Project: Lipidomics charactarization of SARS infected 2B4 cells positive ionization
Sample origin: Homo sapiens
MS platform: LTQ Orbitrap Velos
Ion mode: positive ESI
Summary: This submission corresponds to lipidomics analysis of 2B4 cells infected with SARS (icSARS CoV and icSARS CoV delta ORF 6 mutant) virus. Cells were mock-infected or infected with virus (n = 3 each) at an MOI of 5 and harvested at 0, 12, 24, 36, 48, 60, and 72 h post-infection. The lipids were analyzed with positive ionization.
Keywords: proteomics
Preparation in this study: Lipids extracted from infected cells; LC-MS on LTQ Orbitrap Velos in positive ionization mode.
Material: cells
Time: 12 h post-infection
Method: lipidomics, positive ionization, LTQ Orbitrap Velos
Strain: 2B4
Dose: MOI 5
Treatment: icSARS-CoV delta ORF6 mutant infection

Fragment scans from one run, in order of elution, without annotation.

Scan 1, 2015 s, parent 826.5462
102.054=3.68
132.137=9.08
146.981=3.52
184.072=100.00
222.012=12.21
341.302=16.81
605.544=4.44
627.530=13.12
643.464=9.00

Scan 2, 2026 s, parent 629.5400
163.175=3.16
267.234=5.20
271.208=10.83
289.220=6.29
327.230=3.20
341.271=100.00
342.276=42.92
343.269=23.12
345.261=25.07
555.612=3.27
573.487=5.32
611.448=5.95
612.406=3.68

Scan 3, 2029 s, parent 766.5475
183.991=100.00
184.984=3.75
364.210=4.21
375.209=10.87
377.248=3.23
392.372=3.11
403.260=15.54
406.322=3.38
583.501=3.32
623.426=4.90
624.599=4.35
625.534=67.87
668.472=4.99
679.450=34.99
706.483=15.34
707.450=4.04
748.500=26.17
749.471=32.91

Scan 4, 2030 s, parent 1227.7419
366.194=10.27
520.550=31.23
527.425=15.12
638.415=14.20
675.446=11.13
693.411=12.10
694.474=11.19
731.420=9.84
732.503=9.59
840.549=8.96
842.699=9.58
844.669=33.25
862.685=12.30
873.441=12.06
874.587=13.23
899.617=17.13
900.771=29.42
968.692=13.56
985.639=20.56
986.619=25.02
990.637=14.90
1006.778=52.15
1008.641=56.15
1024.702=63.67
1041.606=10.88
1042.621=18.08
1046.627=16.56
1062.715=9.74
1064.805=20.67
1065.761=12.38
1093.929=9.15
1098.658=12.67
1154.844=11.96
1164.879=31.23
1192.856=10.30
1209.834=100.00

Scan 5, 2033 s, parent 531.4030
111.074=7.29
167.102=4.87
185.094=3.55
273.115=45.87
291.115=32.18
345.157=100.00
475.260=7.06
513.355=67.33

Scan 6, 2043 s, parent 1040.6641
518.491=3.40
536.520=19.82
698.617=3.27
860.716=13.22
878.742=7.32
1022.670=100.00
1023.818=3.33

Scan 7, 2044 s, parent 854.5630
184.007=100.00
655.579=78.47
669.617=8.23
794.515=21.66
795.565=9.58
835.719=5.81
836.665=21.00
837.658=9.97

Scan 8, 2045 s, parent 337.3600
109.128=5.00
135.168=5.08
163.096=6.09
165.170=4.61
212.121=3.21
222.253=3.11
226.223=4.22
245.234=4.77
254.259=3.49
263.154=13.00
281.124=23.36
282.248=4.53
295.194=3.16
302.333=6.32
303.283=53.37
309.226=3.41
319.329=22.40
320.354=38.04
321.310=100.00
323.258=6.35

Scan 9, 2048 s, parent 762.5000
184.012=10.94
577.537=18.87
621.501=100.00
622.245=3.76

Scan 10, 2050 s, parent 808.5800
184.027=100.00
184.988=7.73
186.014=3.03
482.358=17.76
537.382=13.71
606.417=3.19
621.463=20.41
623.544=5.64
648.515=7.97
649.475=38.11
650.467=70.90
666.451=15.55
667.615=6.95
678.597=4.63
762.612=6.85
790.587=66.55
791.568=4.60

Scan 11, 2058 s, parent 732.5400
184.013=100.00
184.987=25.22
186.013=10.74

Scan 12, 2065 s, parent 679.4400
183.986=37.30
184.975=7.68
340.262=3.75
567.297=14.95
595.376=3.43
623.366=100.00
624.155=4.47
661.443=30.74
